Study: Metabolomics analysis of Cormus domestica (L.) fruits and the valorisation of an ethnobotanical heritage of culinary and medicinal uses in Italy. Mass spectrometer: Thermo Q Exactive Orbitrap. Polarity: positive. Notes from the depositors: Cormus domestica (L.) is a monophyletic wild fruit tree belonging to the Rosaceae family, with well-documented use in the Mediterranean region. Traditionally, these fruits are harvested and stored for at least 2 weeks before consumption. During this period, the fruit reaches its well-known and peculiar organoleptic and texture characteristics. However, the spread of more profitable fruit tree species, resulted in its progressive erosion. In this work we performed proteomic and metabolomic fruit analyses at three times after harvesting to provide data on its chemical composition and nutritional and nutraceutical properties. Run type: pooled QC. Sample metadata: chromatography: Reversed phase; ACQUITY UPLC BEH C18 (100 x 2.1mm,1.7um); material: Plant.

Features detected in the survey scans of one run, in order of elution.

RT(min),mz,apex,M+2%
5.63,459.126,1.5e6,-
5.63,395.167,5.6e6,-
5.63,143.034,1.4e6,-
5.63,193.122,1.3e6,-
5.63,332.258,1.1e6,-
5.63,339.767,1.1e6,-
5.64,169.122,8.9e6,-
5.64,277.141,1.8e6,-
5.64,255.159,1.4e6,-
5.64,93.070,1.0e6,-
5.64,133.101,1.3e6,-
5.64,161.060,1.0e6,-
5.66,115.039,1.7e6,-
5.66,325.162,1.3e6,-
5.66,487.215,2.5e6,-
5.66,253.041,2.0e6,-
5.66,352.233,2.0e6,-
5.66,245.047,1.6e6,-
5.66,511.169,1.4e6,-
5.66,387.199,1.4e6,-
5.66,255.038,1.1e6,-
5.67,229.075,4.9e6,-
5.67,83.085,2.5e6,-
5.67,405.314,2.3e6,-
5.67,324.201,2.0e6,-
5.67,345.131,1.1e6,-
5.67,195.099,7.0e6,-
5.67,416.305,2.0e6,-
5.68,265.152,7.9e6,-
5.68,243.170,4.2e6,-
5.68,115.039,1.5e6,-
5.68,207.159,1.5e6,-
5.69,471.243,9.7e6,5
5.69,147.138,1.6e6,-
5.69,507.204,1.3e6,30
5.70,229.141,7.1e6,-
5.70,309.191,2.6e6,-
5.70,111.117,2.4e6,-
5.70,129.127,2.3e6,-
5.70,173.153,1.6e6,-
5.70,255.099,1.3e6,-
5.70,332.258,1.1e6,-
5.70,213.146,3.9e6,-
5.71,415.193,8.0e6,-
5.71,231.159,3.0e6,-
5.71,410.238,1.3e6,-
5.71,103.075,1.2e6,-
5.71,257.172,1.1e6,-
5.71,279.157,1.0e6,-
5.72,461.178,1.4e6,-
5.72,181.083,1.6e6,-
5.73,337.162,1.0e6,-
5.74,292.227,4.0e6,-
5.74,141.091,2.1e6,-
5.74,115.039,1.5e6,-
5.74,371.167,3.2e6,-
5.75,249.109,3.2e6,-
5.75,227.128,2.3e6,-
5.75,209.114,8.1e6,-
5.76,373.317,1.2e6,-
5.76,414.139,1.0e6,-
5.76,267.120,2.5e6,-
5.76,318.227,2.3e6,-
5.77,545.199,2.9e6,-
5.77,419.094,2.2e6,-
5.77,197.078,1.4e6,-
5.77,345.169,1.2e6,-
5.77,221.117,1.2e6,-
5.77,187.133,2.4e6,-
5.77,173.117,1.6e6,-
5.77,147.044,1.6e6,-
5.77,131.034,1.1e6,-
5.77,331.154,1.0e6,-
5.78,155.106,4.0e6,-
5.78,127.112,3.9e6,-
5.78,262.201,3.4e6,-
5.78,99.080,2.3e6,-
5.78,360.255,5.9e6,-
5.78,173.985,2.4e6,-
5.78,697.522,2.1e6,-
5.78,431.167,1.5e6,-
5.78,162.991,1.5e6,-
5.79,241.104,8.5e6,-
5.79,219.122,3.6e6,-
5.79,163.075,2.7e6,-
5.79,173.081,1.7e6,-
5.79,201.112,1.6e6,-
5.79,127.075,1.2e6,-
5.79,137.060,1.0e6,-
5.79,155.070,1.0e6,-
5.79,355.172,6.3e6,-
5.79,401.214,2.6e6,-
5.79,131.049,1.7e6,-
5.80,143.034,1.5e6,-
5.80,397.125,1.2e6,-
5.80,350.217,1.2e6,-
5.80,153.127,4.6e6,-
5.81,517.225,5.2e6,-
5.81,145.122,3.4e6,-
5.81,323.146,2.4e6,-
5.81,211.130,2.3e6,-
5.81,512.270,2.2e6,-
5.82,171.138,1.5e6,-
5.83,233.115,2.1e6,-
5.83,267.156,1.4e6,-
5.83,243.123,1.0e6,-
5.83,417.118,2.7e6,-
5.83,167.104,1.7e6,-
5.83,276.180,1.0e6,-
5.84,253.104,5.0e6,-
5.84,126.981,2.1e6,-
5.84,143.034,1.3e6,-
5.85,273.167,4.4e6,-
5.85,311.146,2.1e6,-
5.85,281.172,2.5e6,-
5.85,237.146,1.2e6,-
5.85,251.185,1.2e6,-
5.86,313.162,6.0e6,-
5.86,107.070,1.6e6,-
5.86,208.190,1.5e6,-
5.86,337.700,1.1e6,-
5.86,163.133,7.8e6,-
5.86,471.089,2.9e6,-
5.86,143.034,1.3e6,-
5.87,216.159,2.5e6,-
5.88,449.106,3.2e6,-
5.89,115.039,1.5e6,-
5.89,177.054,1.4e6,-
5.89,143.034,1.4e6,-
5.89,302.691,6.5e6,-
5.89,611.485,4.1e6,8
5.89,583.454,2.7e6,-
5.89,314.674,1.6e6,-
5.90,310.677,1.7e6,-
5.90,604.383,1.4e6,-
5.90,294.709,2.1e6,-
5.91,289.070,1.2e6,-
5.91,318.227,1.3e6,-
5.92,396.309,1.1e6,-
5.92,295.151,6.7e6,-
5.92,127.112,2.5e6,-
5.92,271.152,1.3e6,-
5.93,275.091,4.9e6,-
5.93,459.126,2.5e6,-
5.93,299.147,2.1e6,-
5.93,323.146,1.9e6,-
5.93,332.258,1.5e6,-
5.93,277.141,1.4e6,-
5.93,225.109,1.3e6,-
5.93,211.130,1.2e6,-
5.93,441.173,1.2e6,-
5.93,239.125,6.5e6,-
5.93,289.164,4.0e6,-
5.93,257.136,3.4e6,-
5.93,461.856,1.4e6,-
5.94,107.085,5.1e6,-
5.94,151.112,4.0e6,-
5.94,473.199,2.9e6,-
5.94,321.131,2.1e6,-
5.94,191.104,1.0e6,-
5.95,169.122,3.9e6,-
5.95,183.078,1.5e6,-
5.95,143.034,1.3e6,-
5.95,472.847,1.2e6,-
5.96,329.157,8.4e6,-
5.96,173.985,2.4e6,-
5.96,124.120,1.1e6,-
5.97,111.117,2.6e6,-
5.97,129.127,2.4e6,-
5.97,309.190,1.0e6,-
5.97,147.138,1.0e6,-
5.97,172.206,5.3e6,-
5.97,309.167,1.8e6,-
5.97,161.096,1.4e6,-
5.97,297.131,1.4e6,-
5.97,261.109,1.0e6,-
5.98,463.214,2.7e6,-
5.98,281.172,2.6e6,-
5.99,115.039,1.4e6,-
6.00,253.141,3.0e6,-
6.00,193.131,1.8e6,-
6.00,595.165,1.5e6,-
6.00,617.147,1.5e6,-
6.00,359.713,1.4e6,-
6.00,143.034,1.3e6,-
6.00,362.191,1.0e6,-
6.01,171.149,7.3e6,-
6.01,353.157,3.0e6,-
6.01,213.159,1.5e6,-
6.02,323.146,3.6e6,-
6.02,242.284,3.3e6,-
6.02,275.049,1.2e6,-
6.03,317.065,4.0e6,-
6.03,481.168,2.0e6,-
6.03,140.068,1.1e6,-
6.04,397.183,3.2e6,-
6.04,441.173,1.3e6,-
6.05,345.152,3.0e6,-
6.05,351.250,1.9e6,-
6.05,267.120,1.6e6,-
6.05,340.196,1.1e6,-
6.05,340.259,4.2e6,-
6.06,143.107,1.2e6,-
6.06,427.788,1.9e6,-
6.07,355.172,2.5e6,-
6.07,429.173,1.5e6,-
6.07,832.588,1.1e6,-
6.07,227.128,3.1e6,-
6.07,353.193,1.5e6,-
6.07,810.606,1.5e6,-
6.08,153.127,3.7e6,-
6.09,326.217,6.7e6,-
6.09,309.191,6.5e6,-
6.09,147.138,6.1e6,-
6.09,109.101,5.5e6,-
6.09,145.122,5.5e6,-
6.09,211.130,5.5e6,-
6.09,393.143,4.0e6,-
6.09,311.146,3.5e6,-
6.09,639.356,3.5e6,-
6.09,171.138,2.3e6,-
6.09,347.146,2.2e6,-
6.09,397.219,1.8e6,-
6.09,482.259,1.7e6,-
6.09,127.112,1.4e6,-
6.09,343.173,1.3e6,-
6.09,417.109,1.2e6,63
6.09,328.164,1.2e6,-
6.09,332.065,1.1e6,-
6.09,181.122,8.0e6,-
6.09,260.185,5.6e6,-
6.09,177.088,3.4e6,-
6.10,487.215,7.9e6,-
6.10,329.157,6.7e6,13
6.10,281.172,2.5e6,-
6.10,121.101,1.6e6,-
6.10,553.262,1.2e6,-
6.10,115.075,3.6e6,-
6.10,727.372,1.4e6,-
6.11,97.065,2.5e6,-
6.11,137.096,2.0e6,-
6.11,295.102,1.1e6,-
6.11,487.194,4.4e6,-
6.11,381.188,2.3e6,-
6.12,399.199,3.2e6,-
6.12,115.039,2.1e6,-
6.12,481.159,2.0e6,-
6.12,403.194,1.2e6,-
6.13,195.138,4.1e6,-
6.13,401.214,2.2e6,-
6.13,381.726,1.0e6,-
6.13,253.104,7.7e6,-
6.13,235.130,7.1e6,-
6.13,276.180,2.4e6,-
6.13,258.206,2.4e6,-
6.13,230.175,2.0e6,-
6.13,248.149,1.9e6,-
6.16,357.188,2.9e6,-
6.16,169.120,1.9e6,-
6.16,529.389,1.1e6,-
6.16,137.132,1.0e6,-
6.16,518.398,1.1e6,-
6.17,115.039,1.3e6,-
6.17,487.214,2.1e6,-
6.18,129.091,2.6e6,-
6.18,325.162,2.5e6,-
6.19,403.230,3.3e6,-
6.19,267.120,2.7e6,-
6.19,397.219,1.4e6,-
6.19,387.199,1.4e6,-
6.19,381.248,1.3e6,-
6.19,297.167,1.0e6,-
6.19,393.188,1.0e6,-
6.20,134.996,5.5e6,-
6.20,258.206,3.6e6,-
6.20,230.175,3.1e6,-
6.20,167.106,2.4e6,-
6.20,183.102,1.6e6,-
6.20,493.133,1.5e6,-
6.21,195.138,5.6e6,-
6.21,213.148,3.6e6,-
6.21,311.146,6.0e6,-
6.22,257.136,5.8e6,-
6.22,283.188,1.2e6,-
6.22,145.086,1.1e6,-
6.22,253.141,2.9e6,-
6.22,323.146,2.9e6,-
6.22,191.143,2.2e6,-
6.22,195.099,1.6e6,-
6.22,279.156,1.5e6,-
6.22,334.222,1.3e6,-
6.22,280.212,1.0e6,-
6.23,211.094,7.7e6,-
6.23,217.143,2.4e6,-
6.23,203.127,1.2e6,-
6.23,269.136,1.1e6,-
6.24,463.325,7.6e6,-
6.24,173.985,2.5e6,-
6.24,401.214,2.3e6,-
6.24,403.739,1.0e6,-
6.24,90.977,1.0e6,-
6.24,211.130,1.0e6,-
6.25,287.146,3.8e6,-
6.25,441.343,3.3e6,-
6.25,229.141,2.4e6,-
6.26,337.162,1.7e6,-
6.26,277.141,1.1e6,-
6.26,169.086,3.1e6,-
6.26,371.146,1.3e6,-
6.27,249.110,3.1e6,-
6.27,293.136,1.6e6,-
6.28,135.117,3.0e6,-
6.28,251.125,2.7e6,-
6.28,350.217,2.4e6,-
6.28,378.236,1.9e6,-
6.28,484.330,1.9e6,-
6.28,356.254,1.0e6,-
6.28,473.339,8.2e6,-
6.28,173.985,2.7e6,-
6.28,487.215,2.4e6,-
6.28,171.138,1.7e6,-
6.29,407.792,3.5e6,-
6.29,417.173,2.8e6,-
6.29,139.112,1.8e6,-
6.29,211.133,1.5e6,-
6.29,395.191,1.4e6,-
6.29,197.114,1.3e6,-
6.29,233.115,1.1e6,-
6.29,308.568,9.9e5,-
6.29,396.801,7.1e6,-
6.30,306.243,4.2e6,-
6.30,724.569,3.6e6,13
6.30,77.941,2.9e6,-
6.30,75.499,2.2e6,-
6.31,115.039,1.4e6,-
6.31,78.053,1.3e6,-
6.31,114.091,2.4e6,-
6.31,369.216,1.7e6,-
6.31,78.054,1.6e6,-
6.31,763.463,1.1e6,-
6.32,371.216,9.8e6,-
6.32,367.219,8.5e6,-
6.32,696.538,6.0e6,10
6.32,77.943,4.6e6,-
6.32,368.219,4.3e6,-
6.32,373.214,3.8e6,-
6.32,77.941,3.6e6,-
6.32,75.499,3.1e6,-
6.32,698.485,2.3e6,-
6.32,85.064,2.2e6,-
6.32,366.714,1.8e6,-
6.32,393.226,1.6e6,-
6.32,331.254,1.6e6,-
6.32,382.728,1.6e6,-
6.32,75.612,1.6e6,-
6.32,75.610,1.1e6,-
6.32,372.214,5.1e6,-
6.32,717.467,3.0e6,15
6.32,396.235,2.2e6,-
6.32,370.717,2.2e6,-
6.32,167.107,1.7e6,-
6.32,706.471,1.1e6,-
6.33,235.094,9.1e6,-
6.33,159.117,3.3e6,-
6.33,227.128,2.7e6,-
6.33,195.102,1.9e6,-
6.33,769.480,1.1e6,-
6.33,213.112,7.5e6,-
6.33,230.139,4.5e6,-
6.33,167.104,3.0e6,-
6.33,217.120,1.6e6,-
6.33,375.241,1.2e6,-
6.34,177.127,3.1e6,-
6.34,143.034,1.3e6,-
6.34,701.544,1.2e6,-
6.35,173.985,2.4e6,-
6.35,325.227,4.9e6,-
6.35,332.258,1.5e6,-
6.35,127.112,1.1e6,-
6.37,311.146,3.3e6,-
6.37,155.106,2.7e6,-
6.37,195.099,1.4e6,-
6.38,441.173,5.3e6,-
6.38,153.127,4.3e6,-
6.38,436.217,3.2e6,-
6.38,173.985,2.6e6,-
6.38,281.172,2.3e6,-
6.38,401.180,1.0e6,-
6.38,295.151,7.4e6,-
6.38,233.114,1.5e6,-
6.38,115.039,1.3e6,-
6.38,383.169,1.0e6,-
6.40,337.162,1.3e6,-
6.40,209.078,2.0e6,-
6.40,325.162,1.5e6,-
6.41,115.039,1.3e6,-
6.42,213.146,1.6e6,-
6.42,127.979,1.4e6,-
6.42,155.143,1.0e6,-
6.43,209.114,3.9e6,-
